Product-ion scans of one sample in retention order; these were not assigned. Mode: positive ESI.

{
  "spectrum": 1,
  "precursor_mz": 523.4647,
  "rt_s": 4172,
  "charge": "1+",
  "masses": [95.084, 96.088, 97.100, 109.100, 111.115, 121.100, 123.115, 135.115, 137.131, 211.202],
  "heights": [1000, 48, 240, 627, 117, 63, 296, 47, 112, 60]
}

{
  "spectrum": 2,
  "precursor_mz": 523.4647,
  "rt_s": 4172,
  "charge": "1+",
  "masses": [109.047, 123.036, 125.107, 137.034, 151.174, 183.153, 211.152, 221.193, 238.215, 239.178],
  "heights": [140, 193, 56, 186, 81, 55, 951, 111, 87, 1000]
}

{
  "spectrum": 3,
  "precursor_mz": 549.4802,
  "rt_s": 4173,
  "masses": [95.084, 97.100, 109.100, 111.115, 121.100, 123.115, 135.115, 211.203, 265.249, 549.480],
  "heights": [218, 106, 173, 72, 90, 100, 96, 84, 89, 1000]
}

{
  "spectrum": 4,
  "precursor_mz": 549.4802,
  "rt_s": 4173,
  "masses": [135.114, 137.139, 149.063, 211.168, 237.171, 239.257, 247.211, 265.255, 313.317, 321.336],
  "heights": [140, 156, 123, 460, 593, 301, 195, 1000, 376, 201]
}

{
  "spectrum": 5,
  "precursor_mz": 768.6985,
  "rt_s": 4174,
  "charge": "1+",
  "masses": [184.066, 467.500, 495.474, 496.382, 523.541, 551.546, 579.592, 627.545, 708.607, 709.673],
  "heights": [35, 119, 979, 34, 1000, 485, 90, 22, 26, 324]
}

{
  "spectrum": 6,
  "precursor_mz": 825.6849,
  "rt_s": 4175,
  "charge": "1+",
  "masses": [184.071, 521.449, 543.431, 547.464, 549.480, 569.446, 571.461, 575.495, 597.477, 825.684],
  "heights": [80, 138, 119, 35, 120, 35, 97, 73, 65, 1000]
}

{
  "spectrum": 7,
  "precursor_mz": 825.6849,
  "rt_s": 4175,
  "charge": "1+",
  "masses": [521.551, 543.531, 549.568, 569.548, 571.553, 597.560, 599.581, 625.627, 765.692, 766.683],
  "heights": [103, 1000, 115, 283, 904, 653, 87, 293, 90, 175]
}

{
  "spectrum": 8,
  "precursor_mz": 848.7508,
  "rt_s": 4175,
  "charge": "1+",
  "masses": [95.084, 121.100, 135.115, 184.071, 547.464, 548.468, 549.472, 575.494, 576.499, 577.503],
  "heights": [293, 258, 196, 904, 211, 700, 826, 341, 815, 1000]
}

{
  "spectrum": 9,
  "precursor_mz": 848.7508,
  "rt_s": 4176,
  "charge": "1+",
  "masses": [535.619, 536.535, 537.589, 538.625, 549.553, 576.672, 577.613, 789.663, 831.892, 848.746],
  "heights": [357, 589, 471, 803, 707, 652, 615, 334, 552, 1000]
}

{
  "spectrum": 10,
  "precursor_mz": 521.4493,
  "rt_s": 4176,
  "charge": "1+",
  "masses": [95.084, 97.100, 109.100, 111.116, 121.100, 123.115, 135.115, 149.130, 183.172, 521.449],
  "heights": [883, 359, 644, 193, 403, 348, 366, 181, 165, 1000]
}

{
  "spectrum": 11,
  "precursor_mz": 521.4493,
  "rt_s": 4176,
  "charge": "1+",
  "masses": [135.045, 137.104, 183.105, 211.189, 219.116, 237.156, 247.180, 265.200, 285.291, 321.318],
  "heights": [181, 173, 406, 519, 203, 768, 207, 1000, 428, 189]
}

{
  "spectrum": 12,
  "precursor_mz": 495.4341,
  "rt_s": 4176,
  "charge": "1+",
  "masses": [95.084, 97.100, 109.100, 123.115, 137.131, 183.172, 327.073, 383.136, 439.197, 495.431],
  "heights": [1000, 187, 663, 257, 91, 108, 213, 466, 395, 199]
}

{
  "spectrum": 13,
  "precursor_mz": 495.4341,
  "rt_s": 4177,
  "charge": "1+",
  "masses": [109.093, 123.090, 137.163, 165.154, 183.165, 211.152, 239.209, 383.242, 439.226, 440.337],
  "heights": [210, 158, 136, 80, 469, 826, 664, 52, 1000, 85]
}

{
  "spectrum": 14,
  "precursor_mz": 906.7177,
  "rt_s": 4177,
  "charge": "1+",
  "masses": [184.017, 283.230, 311.268, 575.407, 592.574, 624.688, 650.646, 846.810, 847.754, 889.041],
  "heights": [871, 301, 158, 151, 95, 135, 128, 321, 1000, 127]
}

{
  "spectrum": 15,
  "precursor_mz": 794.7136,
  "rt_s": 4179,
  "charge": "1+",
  "masses": [467.507, 493.541, 495.501, 521.481, 523.507, 549.550, 551.570, 577.562, 605.712, 777.738],
  "heights": [63, 94, 651, 919, 982, 1000, 90, 423, 85, 245]
}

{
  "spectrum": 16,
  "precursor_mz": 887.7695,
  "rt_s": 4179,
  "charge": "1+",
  "masses": [124.998, 184.071, 185.074, 631.518, 633.531, 887.759],
  "heights": [25, 1000, 136, 31, 40, 540]
}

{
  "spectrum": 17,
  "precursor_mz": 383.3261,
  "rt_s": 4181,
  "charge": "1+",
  "masses": [127.095, 245.290, 263.260, 271.173, 273.235, 322.261, 323.322, 327.176, 365.293, 366.405],
  "heights": [71, 100, 48, 121, 85, 77, 119, 1000, 203, 338]
}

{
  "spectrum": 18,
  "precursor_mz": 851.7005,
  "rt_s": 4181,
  "masses": [569.479, 570.490, 571.535, 575.678, 595.517, 597.502, 598.498, 623.481, 625.601, 792.647],
  "heights": [875, 118, 331, 116, 235, 1000, 136, 221, 81, 168]
}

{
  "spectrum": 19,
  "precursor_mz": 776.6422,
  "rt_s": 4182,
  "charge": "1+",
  "masses": [184.034, 184.934, 392.426, 478.311, 552.651, 650.771, 718.912, 747.724, 748.532, 758.755],
  "heights": [1000, 107, 100, 95, 81, 84, 105, 95, 157, 135]
}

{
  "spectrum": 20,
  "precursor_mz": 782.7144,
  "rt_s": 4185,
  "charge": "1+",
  "masses": [95.084, 109.100, 123.115, 146.980, 184.071, 509.450, 523.464, 537.480, 577.510, 599.490],
  "heights": [192, 167, 114, 847, 1000, 546, 449, 490, 370, 477]
}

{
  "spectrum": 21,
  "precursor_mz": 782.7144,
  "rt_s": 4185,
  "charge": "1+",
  "masses": [364.428, 374.167, 383.420, 599.664, 620.697, 638.804, 703.181, 723.645, 754.940, 764.706],
  "heights": [170, 118, 95, 604, 157, 102, 116, 1000, 117, 227]
}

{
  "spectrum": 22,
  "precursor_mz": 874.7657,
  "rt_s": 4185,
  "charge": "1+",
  "masses": [95.084, 109.100, 184.071, 185.074, 574.483, 575.489, 576.499, 577.502, 602.514, 603.518],
  "heights": [182, 137, 1000, 168, 228, 341, 194, 254, 167, 263]
}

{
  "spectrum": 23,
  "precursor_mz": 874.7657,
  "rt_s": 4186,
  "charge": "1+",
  "masses": [573.526, 574.531, 575.548, 576.561, 577.523, 601.570, 602.557, 603.566, 839.817, 857.889],
  "heights": [133, 403, 673, 299, 352, 163, 390, 527, 122, 1000]
}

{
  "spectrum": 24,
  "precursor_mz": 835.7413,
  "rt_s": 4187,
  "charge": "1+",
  "masses": [507.653, 509.598, 523.595, 536.494, 537.648, 551.602, 607.626, 776.517, 818.143, 818.889],
  "heights": [112, 97, 1000, 68, 242, 104, 71, 142, 110, 81]
}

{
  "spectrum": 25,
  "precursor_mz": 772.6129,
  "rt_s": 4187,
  "masses": [184.049, 349.376, 520.449, 574.226, 596.795, 736.802, 742.785, 747.047, 752.908, 754.709],
  "heights": [1000, 149, 230, 134, 178, 138, 272, 210, 166, 680]
}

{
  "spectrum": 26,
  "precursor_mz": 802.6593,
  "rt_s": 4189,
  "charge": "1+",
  "masses": [184.053, 489.779, 568.410, 718.840, 759.476, 767.874, 772.873, 784.637, 785.541, 795.153],
  "heights": [1000, 365, 198, 242, 254, 158, 332, 587, 456, 296]
}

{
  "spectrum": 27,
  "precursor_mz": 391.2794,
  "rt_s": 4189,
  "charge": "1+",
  "masses": [113.125, 149.042, 167.043, 195.241, 235.122, 279.161, 331.068, 355.317, 363.152, 373.370],
  "heights": [208, 1000, 352, 208, 154, 647, 158, 287, 202, 773]
}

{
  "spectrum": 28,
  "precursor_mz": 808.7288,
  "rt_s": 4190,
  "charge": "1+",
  "masses": [509.468, 535.650, 537.433, 544.697, 549.627, 563.638, 628.788, 646.731, 749.610, 791.801],
  "heights": [780, 1000, 677, 241, 282, 781, 442, 253, 724, 521]
}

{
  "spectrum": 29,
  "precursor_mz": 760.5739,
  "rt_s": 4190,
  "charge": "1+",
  "masses": [184.006, 281.022, 504.332, 505.133, 741.855, 742.987],
  "heights": [1000, 21, 25, 27, 20, 27]
}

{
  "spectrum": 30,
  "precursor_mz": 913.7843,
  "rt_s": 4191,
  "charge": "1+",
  "masses": [585.497, 633.469, 657.555, 659.271, 683.795, 853.693, 868.310, 894.956, 895.890, 896.876],
  "heights": [167, 308, 472, 142, 150, 385, 112, 490, 1000, 154]
}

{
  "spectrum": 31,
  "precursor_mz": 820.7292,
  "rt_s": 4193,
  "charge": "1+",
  "masses": [95.084, 109.100, 184.070, 313.269, 521.449, 523.465, 547.464, 549.479, 575.494, 577.511],
  "heights": [421, 255, 430, 235, 448, 509, 913, 1000, 577, 308]
}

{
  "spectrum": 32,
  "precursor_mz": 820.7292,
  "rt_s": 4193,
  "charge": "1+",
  "masses": [495.602, 521.526, 523.536, 547.510, 549.525, 551.633, 575.577, 577.649, 761.653, 803.888],
  "heights": [78, 318, 561, 585, 1000, 167, 377, 313, 51, 157]
}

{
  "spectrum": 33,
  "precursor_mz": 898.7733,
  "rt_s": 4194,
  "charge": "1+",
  "masses": [184.051, 575.567, 599.532, 601.585, 603.565, 627.597, 863.835, 881.809],
  "heights": [23, 44, 506, 451, 90, 35, 75, 1000]
}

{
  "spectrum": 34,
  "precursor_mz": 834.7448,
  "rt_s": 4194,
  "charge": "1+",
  "masses": [95.084, 97.100, 109.100, 184.071, 535.465, 549.480, 561.480, 563.495, 575.495, 589.511],
  "heights": [326, 164, 258, 419, 1000, 529, 212, 642, 376, 431]
}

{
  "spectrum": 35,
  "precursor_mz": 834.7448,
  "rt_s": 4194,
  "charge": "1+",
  "masses": [521.523, 535.483, 537.551, 549.509, 561.488, 563.572, 575.582, 589.601, 603.652, 817.792],
  "heights": [82, 1000, 101, 604, 188, 585, 360, 433, 105, 316]
}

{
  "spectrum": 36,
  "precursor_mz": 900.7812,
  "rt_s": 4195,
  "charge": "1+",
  "masses": [93.069, 95.084, 107.084, 109.100, 121.100, 123.115, 135.115, 184.071, 185.074, 603.517],
  "heights": [140, 372, 123, 228, 197, 111, 169, 1000, 184, 101]
}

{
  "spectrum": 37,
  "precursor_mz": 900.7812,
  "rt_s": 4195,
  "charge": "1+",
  "masses": [599.663, 600.566, 601.574, 602.589, 603.584, 604.593, 605.599, 841.712, 865.850, 883.807],
  "heights": [55, 202, 256, 175, 206, 54, 58, 48, 80, 1000]
}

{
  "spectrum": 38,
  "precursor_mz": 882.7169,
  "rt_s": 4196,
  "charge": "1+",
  "masses": [184.008, 582.666, 599.587, 600.646, 601.676, 625.613, 626.581, 770.881, 864.077, 864.828],
  "heights": [872, 103, 705, 622, 179, 130, 146, 98, 199, 1000]
}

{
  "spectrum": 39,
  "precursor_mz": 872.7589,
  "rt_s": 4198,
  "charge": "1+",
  "masses": [549.548, 573.551, 575.576, 577.564, 599.564, 601.584, 603.565, 627.661, 837.790, 855.805],
  "heights": [76, 449, 349, 269, 351, 274, 56, 39, 149, 1000]
}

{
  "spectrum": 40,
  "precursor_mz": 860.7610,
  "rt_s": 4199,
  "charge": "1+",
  "masses": [95.084, 121.100, 135.115, 184.071, 185.074, 265.249, 561.479, 563.494, 575.495, 589.510],
  "heights": [235, 189, 207, 922, 181, 187, 1000, 198, 672, 729]
}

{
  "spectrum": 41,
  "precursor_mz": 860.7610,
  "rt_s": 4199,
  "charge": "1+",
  "masses": [547.549, 561.519, 563.512, 575.506, 589.518, 601.695, 603.704, 825.791, 843.284, 843.913],
  "heights": [110, 945, 155, 1000, 817, 176, 128, 69, 111, 538]
}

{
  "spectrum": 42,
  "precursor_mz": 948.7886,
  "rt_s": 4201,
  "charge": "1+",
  "masses": [293.190, 311.194, 339.247, 601.604, 603.577, 627.657, 649.572, 913.877, 931.816],
  "heights": [23, 34, 25, 79, 1000, 37, 239, 32, 375]
}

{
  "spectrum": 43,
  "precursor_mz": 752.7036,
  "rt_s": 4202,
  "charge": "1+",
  "masses": [95.085, 119.084, 121.099, 133.099, 203.177, 294.312, 361.269, 389.300, 392.288, 400.992],
  "heights": [180, 250, 181, 188, 222, 167, 1000, 620, 414, 425]
}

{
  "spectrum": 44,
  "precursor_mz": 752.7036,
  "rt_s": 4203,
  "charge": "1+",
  "masses": [361.274, 364.265, 392.303, 453.514, 479.468, 481.553, 507.531, 563.580, 734.950, 735.714],
  "heights": [186, 275, 815, 383, 1000, 201, 284, 355, 490, 741]
}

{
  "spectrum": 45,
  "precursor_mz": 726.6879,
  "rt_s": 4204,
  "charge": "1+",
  "masses": [364.252, 427.396, 453.430, 481.586, 537.638, 667.519, 708.096, 708.861, 709.692, 710.643],
  "heights": [671, 636, 840, 314, 262, 499, 224, 1000, 961, 234]
}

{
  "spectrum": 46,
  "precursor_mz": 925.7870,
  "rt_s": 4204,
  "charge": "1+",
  "masses": [95.084, 109.100, 121.100, 123.115, 135.115, 184.071, 579.518, 602.515, 626.513, 628.529],
  "heights": [595, 416, 372, 250, 297, 1000, 394, 286, 389, 282]
}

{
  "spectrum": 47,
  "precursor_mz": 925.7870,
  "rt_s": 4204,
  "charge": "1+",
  "masses": [577.678, 578.590, 579.684, 580.680, 602.606, 625.601, 626.608, 628.673, 907.937, 908.904],
  "heights": [70, 229, 379, 244, 110, 104, 220, 91, 74, 1000]
}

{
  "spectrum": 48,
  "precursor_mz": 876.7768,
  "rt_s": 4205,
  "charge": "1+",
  "masses": [93.068, 95.084, 97.100, 109.100, 121.099, 123.115, 135.115, 146.980, 184.071, 577.508],
  "heights": [71, 291, 147, 140, 119, 78, 67, 229, 1000, 136]
}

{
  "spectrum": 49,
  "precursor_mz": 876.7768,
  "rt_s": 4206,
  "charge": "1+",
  "masses": [576.573, 577.546, 579.523, 595.473, 597.483, 599.493, 603.571, 621.490, 817.650, 859.853],
  "heights": [193, 1000, 166, 332, 167, 291, 440, 404, 537, 537]
}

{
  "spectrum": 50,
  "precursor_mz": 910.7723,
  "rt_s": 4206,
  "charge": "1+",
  "masses": [95.084, 121.100, 135.115, 184.071, 203.176, 339.285, 563.494, 577.510, 589.510, 611.493],
  "heights": [226, 163, 144, 1000, 150, 150, 143, 192, 314, 150]
}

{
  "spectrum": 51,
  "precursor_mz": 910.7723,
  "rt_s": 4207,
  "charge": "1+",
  "masses": [563.619, 589.757, 628.714, 648.706, 656.023, 851.922, 852.883, 892.381, 893.276, 894.044],
  "heights": [227, 269, 474, 209, 230, 944, 380, 1000, 439, 262]
}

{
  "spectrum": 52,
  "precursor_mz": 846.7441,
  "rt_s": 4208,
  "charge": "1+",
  "masses": [95.084, 109.100, 184.071, 313.269, 547.463, 549.479, 551.494, 573.479, 575.496, 577.511],
  "heights": [172, 120, 1000, 131, 242, 126, 118, 339, 118, 505]
}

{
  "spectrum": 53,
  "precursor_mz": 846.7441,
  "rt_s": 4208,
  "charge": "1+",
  "masses": [184.099, 547.679, 577.587, 594.026, 616.704, 634.299, 787.635, 788.492, 829.376, 830.248],
  "heights": [579, 369, 512, 646, 484, 344, 766, 512, 1000, 382]
}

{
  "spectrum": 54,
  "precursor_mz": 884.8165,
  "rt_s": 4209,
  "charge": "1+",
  "masses": [557.346, 575.541, 577.475, 601.668, 602.568, 629.904, 785.696, 801.620, 828.935, 866.789],
  "heights": [331, 481, 699, 457, 1000, 348, 430, 344, 321, 478]
}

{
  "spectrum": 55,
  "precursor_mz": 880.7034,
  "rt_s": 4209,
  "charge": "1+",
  "masses": [184.043, 483.365, 597.523, 600.473, 623.662, 624.552, 651.703, 820.884, 821.868, 863.368],
  "heights": [155, 152, 520, 262, 288, 154, 202, 194, 1000, 207]
}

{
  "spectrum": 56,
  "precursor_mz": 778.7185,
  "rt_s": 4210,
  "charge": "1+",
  "masses": [124.998, 184.071, 185.074, 186.075, 654.606],
  "heights": [27, 1000, 258, 111, 45]
}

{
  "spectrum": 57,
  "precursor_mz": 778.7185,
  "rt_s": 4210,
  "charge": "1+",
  "masses": [480.444, 522.597, 565.471, 577.792, 654.735, 709.637, 723.042, 745.968, 746.772, 772.183],
  "heights": [378, 351, 840, 404, 809, 469, 1000, 431, 967, 353]
}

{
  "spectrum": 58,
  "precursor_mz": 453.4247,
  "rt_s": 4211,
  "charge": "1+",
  "masses": [95.084, 97.100, 109.100, 127.110, 155.141, 327.074, 350.868, 368.877, 369.122, 453.425],
  "heights": [444, 119, 142, 133, 203, 186, 151, 156, 113, 1000]
}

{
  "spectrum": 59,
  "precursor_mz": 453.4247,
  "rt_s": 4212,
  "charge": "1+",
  "masses": [141.065, 197.225, 225.170, 263.321, 281.205, 393.199, 397.253, 411.265, 435.428, 436.492],
  "heights": [216, 398, 221, 254, 478, 247, 373, 434, 1000, 290]
}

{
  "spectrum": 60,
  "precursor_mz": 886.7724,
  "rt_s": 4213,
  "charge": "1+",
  "masses": [95.084, 109.100, 121.100, 135.115, 184.071, 265.249, 577.509, 587.495, 589.510, 601.511],
  "heights": [482, 351, 267, 276, 879, 224, 232, 1000, 863, 715]
}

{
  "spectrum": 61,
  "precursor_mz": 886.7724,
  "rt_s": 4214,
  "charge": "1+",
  "masses": [577.625, 587.521, 589.596, 601.555, 603.669, 613.628, 615.610, 851.949, 869.065, 869.873],
  "heights": [406, 938, 537, 611, 96, 103, 123, 173, 129, 1000]
}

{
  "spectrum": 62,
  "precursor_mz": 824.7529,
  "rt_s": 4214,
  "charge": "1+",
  "masses": [95.084, 184.071, 523.464, 524.467, 525.471, 550.483, 551.487, 578.514, 579.517, 765.568],
  "heights": [180, 1000, 147, 402, 434, 411, 458, 331, 449, 148]
}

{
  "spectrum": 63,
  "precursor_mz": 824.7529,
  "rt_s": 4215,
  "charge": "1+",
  "masses": [523.545, 524.523, 525.521, 549.539, 550.544, 551.548, 578.566, 579.561, 765.601, 807.824],
  "heights": [302, 886, 909, 238, 750, 917, 701, 1000, 219, 372]
}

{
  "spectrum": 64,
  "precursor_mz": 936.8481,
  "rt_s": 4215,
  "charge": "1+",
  "masses": [91.053, 93.069, 95.084, 109.100, 121.099, 131.084, 135.115, 184.070, 283.259, 311.290],
  "heights": [219, 179, 452, 181, 252, 153, 160, 170, 490, 1000]
}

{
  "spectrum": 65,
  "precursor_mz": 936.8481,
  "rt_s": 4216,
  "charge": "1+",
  "masses": [311.311, 589.619, 591.617, 684.300, 876.597, 877.753, 917.994, 918.943, 919.803, 936.838],
  "heights": [177, 104, 81, 74, 90, 117, 83, 198, 118, 1000]
}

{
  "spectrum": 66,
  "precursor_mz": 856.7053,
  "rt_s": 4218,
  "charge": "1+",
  "masses": [183.992, 572.606, 573.517, 574.454, 576.635, 578.895, 599.503, 601.554, 625.602, 627.671],
  "heights": [1000, 68, 390, 53, 54, 55, 84, 103, 75, 75]
}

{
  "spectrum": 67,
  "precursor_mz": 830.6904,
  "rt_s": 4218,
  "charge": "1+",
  "masses": [184.037, 524.646, 546.495, 572.575, 573.563, 575.390, 600.674, 601.515, 602.554, 772.727],
  "heights": [1000, 23, 40, 43, 32, 32, 31, 39, 42, 40]
}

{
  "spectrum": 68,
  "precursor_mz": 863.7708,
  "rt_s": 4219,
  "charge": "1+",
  "masses": [313.201, 489.448, 533.621, 535.717, 551.607, 561.743, 723.851, 756.947, 805.629, 846.046],
  "heights": [445, 530, 515, 459, 936, 859, 462, 426, 1000, 885]
}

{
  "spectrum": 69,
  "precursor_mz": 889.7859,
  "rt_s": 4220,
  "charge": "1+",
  "masses": [592.696, 632.600, 633.749, 634.902, 635.636, 637.264, 661.632, 749.696, 808.010, 871.866],
  "heights": [176, 158, 1000, 374, 136, 228, 376, 141, 165, 355]
}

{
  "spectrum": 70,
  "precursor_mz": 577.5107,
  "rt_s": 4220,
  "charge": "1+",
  "masses": [95.084, 97.100, 109.100, 111.116, 121.100, 123.115, 135.115, 239.234, 265.249, 577.511],
  "heights": [498, 238, 353, 108, 184, 177, 190, 126, 193, 1000]
}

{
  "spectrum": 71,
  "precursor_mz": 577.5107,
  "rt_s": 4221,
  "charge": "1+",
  "masses": [135.060, 149.109, 151.094, 165.139, 239.202, 247.235, 265.240, 313.296, 321.279, 503.525],
  "heights": [74, 59, 74, 54, 433, 245, 1000, 262, 231, 113]
}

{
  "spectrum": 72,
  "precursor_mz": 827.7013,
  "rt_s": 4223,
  "masses": [523.498, 545.516, 549.599, 571.528, 573.552, 577.571, 599.574],
  "heights": [97, 695, 118, 1000, 179, 86, 795]
}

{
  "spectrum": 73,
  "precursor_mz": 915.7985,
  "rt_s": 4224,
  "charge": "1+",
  "masses": [184.070, 205.062, 279.310, 297.305, 485.020, 549.438, 633.531, 659.549, 770.659, 915.786],
  "heights": [243, 18, 19, 18, 18, 19, 95, 62, 19, 1000]
}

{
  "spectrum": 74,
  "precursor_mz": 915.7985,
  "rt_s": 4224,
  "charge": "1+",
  "masses": [633.607, 634.826, 659.499, 660.796, 661.771, 715.645, 825.782, 897.690, 898.742],
  "heights": [1000, 115, 625, 61, 75, 64, 58, 165, 92]
}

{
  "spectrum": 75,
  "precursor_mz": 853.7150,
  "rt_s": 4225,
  "masses": [549.537, 571.533, 572.400, 575.597, 577.587, 597.537, 599.543, 603.655, 625.571, 794.693],
  "heights": [106, 1000, 67, 48, 60, 452, 484, 32, 336, 48]
}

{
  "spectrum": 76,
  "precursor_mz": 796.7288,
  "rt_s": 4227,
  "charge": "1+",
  "masses": [95.084, 109.100, 111.115, 123.115, 184.070, 211.204, 239.233, 495.432, 523.464, 551.495],
  "heights": [140, 120, 38, 60, 385, 62, 95, 80, 1000, 578]
}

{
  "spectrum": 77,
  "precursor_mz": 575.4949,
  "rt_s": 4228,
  "masses": [95.085, 97.100, 109.100, 121.100, 123.115, 135.115, 149.131, 237.218, 265.249, 575.496],
  "heights": [154, 86, 104, 123, 70, 136, 65, 106, 113, 1000]
}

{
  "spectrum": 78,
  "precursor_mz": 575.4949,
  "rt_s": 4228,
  "masses": [135.056, 219.138, 237.169, 247.187, 265.200, 311.217, 319.235, 321.290, 339.268, 501.517],
  "heights": [212, 222, 681, 262, 1000, 162, 163, 223, 558, 317]
}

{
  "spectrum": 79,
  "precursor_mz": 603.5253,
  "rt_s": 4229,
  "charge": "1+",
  "masses": [95.084, 97.100, 109.100, 111.116, 121.100, 123.115, 135.115, 149.130, 265.249, 603.526],
  "heights": [1000, 565, 701, 253, 722, 276, 676, 337, 359, 491]
}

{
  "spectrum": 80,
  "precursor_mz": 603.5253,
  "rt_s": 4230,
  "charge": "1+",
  "masses": [135.042, 149.071, 165.175, 247.232, 265.255, 319.264, 321.293, 339.308, 529.549, 547.612],
  "heights": [58, 51, 43, 215, 1000, 48, 252, 227, 173, 47]
}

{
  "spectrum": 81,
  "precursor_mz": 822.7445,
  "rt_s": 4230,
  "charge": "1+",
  "masses": [95.084, 109.100, 121.100, 123.115, 239.233, 265.250, 523.464, 549.480, 551.496, 577.510],
  "heights": [188, 133, 77, 85, 123, 75, 528, 1000, 392, 506]
}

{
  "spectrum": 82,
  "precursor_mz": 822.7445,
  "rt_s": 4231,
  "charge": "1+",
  "masses": [521.589, 523.526, 549.570, 551.595, 552.443, 577.567, 605.749, 805.921],
  "heights": [75, 556, 1000, 519, 24, 621, 64, 134]
}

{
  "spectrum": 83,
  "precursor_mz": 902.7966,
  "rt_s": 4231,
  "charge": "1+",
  "masses": [95.084, 109.100, 184.071, 265.249, 266.253, 601.511, 602.514, 603.518, 604.530, 605.531],
  "heights": [338, 227, 267, 185, 162, 218, 717, 1000, 385, 424]
}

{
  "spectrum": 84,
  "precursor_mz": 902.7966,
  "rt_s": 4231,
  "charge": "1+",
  "masses": [577.588, 601.608, 602.620, 603.609, 604.591, 605.601, 631.730, 867.890, 884.988, 885.875],
  "heights": [35, 208, 755, 1000, 288, 292, 36, 96, 54, 903]
}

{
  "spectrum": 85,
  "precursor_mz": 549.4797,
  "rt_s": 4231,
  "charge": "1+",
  "masses": [95.084, 97.100, 109.100, 111.115, 121.100, 123.115, 135.115, 137.131, 149.130, 549.480],
  "heights": [775, 319, 506, 171, 368, 324, 346, 188, 148, 1000]
}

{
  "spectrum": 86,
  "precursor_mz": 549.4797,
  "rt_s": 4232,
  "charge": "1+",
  "masses": [135.121, 211.129, 219.207, 237.146, 239.133, 247.193, 265.209, 313.230, 321.266, 475.511],
  "heights": [218, 411, 304, 1000, 531, 238, 903, 928, 178, 213]
}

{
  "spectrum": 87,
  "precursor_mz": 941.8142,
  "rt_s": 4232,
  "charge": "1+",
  "masses": [95.084, 97.099, 104.107, 121.100, 184.071, 185.074, 398.995, 400.989, 620.215, 837.267],
  "heights": [145, 54, 62, 59, 1000, 105, 77, 101, 56, 60]
}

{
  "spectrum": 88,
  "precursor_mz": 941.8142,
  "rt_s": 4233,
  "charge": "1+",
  "masses": [649.599, 659.597, 685.709, 686.675, 711.620, 881.807, 905.898, 923.015, 924.114, 925.108],
  "heights": [224, 285, 1000, 232, 260, 232, 222, 874, 808, 358]
}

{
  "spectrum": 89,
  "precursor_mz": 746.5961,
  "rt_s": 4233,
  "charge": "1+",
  "masses": [184.014, 547.382, 605.595, 727.980, 728.821, 729.563],
  "heights": [1000, 30, 71, 32, 27, 37]
}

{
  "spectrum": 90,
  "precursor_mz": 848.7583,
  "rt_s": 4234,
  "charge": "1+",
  "masses": [95.084, 109.100, 135.115, 239.233, 265.249, 549.480, 551.495, 575.495, 577.510, 603.525],
  "heights": [248, 164, 140, 114, 140, 1000, 271, 960, 681, 186]
}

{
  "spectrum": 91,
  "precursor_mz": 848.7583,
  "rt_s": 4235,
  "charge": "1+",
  "masses": [523.550, 547.590, 549.520, 550.494, 551.598, 575.542, 577.562, 578.164, 603.575, 831.876],
  "heights": [38, 38, 1000, 22, 320, 907, 958, 48, 189, 247]
}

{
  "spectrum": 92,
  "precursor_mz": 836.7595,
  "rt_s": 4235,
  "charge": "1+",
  "masses": [95.084, 311.233, 537.480, 538.483, 550.482, 563.495, 564.499, 577.510, 578.514, 592.530],
  "heights": [412, 481, 549, 1000, 353, 443, 939, 372, 826, 300]
}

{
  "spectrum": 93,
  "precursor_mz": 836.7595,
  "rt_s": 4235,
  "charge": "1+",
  "masses": [311.236, 367.294, 509.668, 562.446, 581.636, 595.634, 778.831, 792.099, 796.307, 820.067],
  "heights": [542, 291, 1000, 270, 255, 356, 867, 251, 294, 313]
}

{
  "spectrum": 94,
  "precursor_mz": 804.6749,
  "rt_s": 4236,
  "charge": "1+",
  "masses": [184.005, 185.081, 415.278, 560.657, 622.004, 663.563, 725.966, 738.085, 761.665, 786.764],
  "heights": [1000, 80, 27, 21, 48, 32, 20, 23, 28, 30]
}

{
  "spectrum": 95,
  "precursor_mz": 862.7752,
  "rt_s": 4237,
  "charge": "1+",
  "masses": [95.084, 97.100, 109.100, 121.100, 123.115, 265.249, 563.494, 575.494, 591.525, 603.525],
  "heights": [215, 104, 141, 98, 103, 197, 1000, 138, 160, 349]
}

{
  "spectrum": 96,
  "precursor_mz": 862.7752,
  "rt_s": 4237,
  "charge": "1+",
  "masses": [181.168, 535.432, 563.423, 589.634, 591.647, 819.391, 835.583, 844.685, 845.998, 853.498],
  "heights": [287, 689, 1000, 310, 498, 326, 320, 742, 605, 516]
}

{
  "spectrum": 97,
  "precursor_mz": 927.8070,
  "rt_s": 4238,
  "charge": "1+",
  "masses": [95.084, 109.100, 121.100, 135.115, 602.514, 603.526, 604.529, 627.525, 628.529, 630.545],
  "heights": [567, 418, 376, 285, 279, 285, 566, 489, 1000, 397]
}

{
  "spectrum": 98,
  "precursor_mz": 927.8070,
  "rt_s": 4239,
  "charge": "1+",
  "masses": [600.603, 603.460, 604.733, 627.609, 628.666, 630.649, 671.682, 892.712, 910.183, 910.972],
  "heights": [109, 166, 269, 214, 340, 140, 105, 207, 122, 1000]
}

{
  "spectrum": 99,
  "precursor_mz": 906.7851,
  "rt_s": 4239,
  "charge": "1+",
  "masses": [124.998, 184.071, 601.511, 602.514, 603.526, 604.530, 623.492, 624.495, 625.508, 626.510],
  "heights": [34, 1000, 109, 105, 55, 52, 142, 135, 59, 58]
}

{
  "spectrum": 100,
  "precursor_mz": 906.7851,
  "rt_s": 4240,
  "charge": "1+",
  "masses": [599.579, 601.620, 623.635, 624.613, 625.597, 626.597, 649.615, 650.635, 889.885, 906.788],
  "heights": [55, 41, 610, 293, 281, 143, 65, 36, 53, 1000]
}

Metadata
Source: Homo sapiens
Instrument: LTQ Orbitrap Velos
Strain: Calu-3
Treatment: pandemic H1N1 influenza virus (Cal04)
Time: 0 h
Extract: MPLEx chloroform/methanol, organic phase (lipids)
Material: cultured lung cells, lipid extract
Method: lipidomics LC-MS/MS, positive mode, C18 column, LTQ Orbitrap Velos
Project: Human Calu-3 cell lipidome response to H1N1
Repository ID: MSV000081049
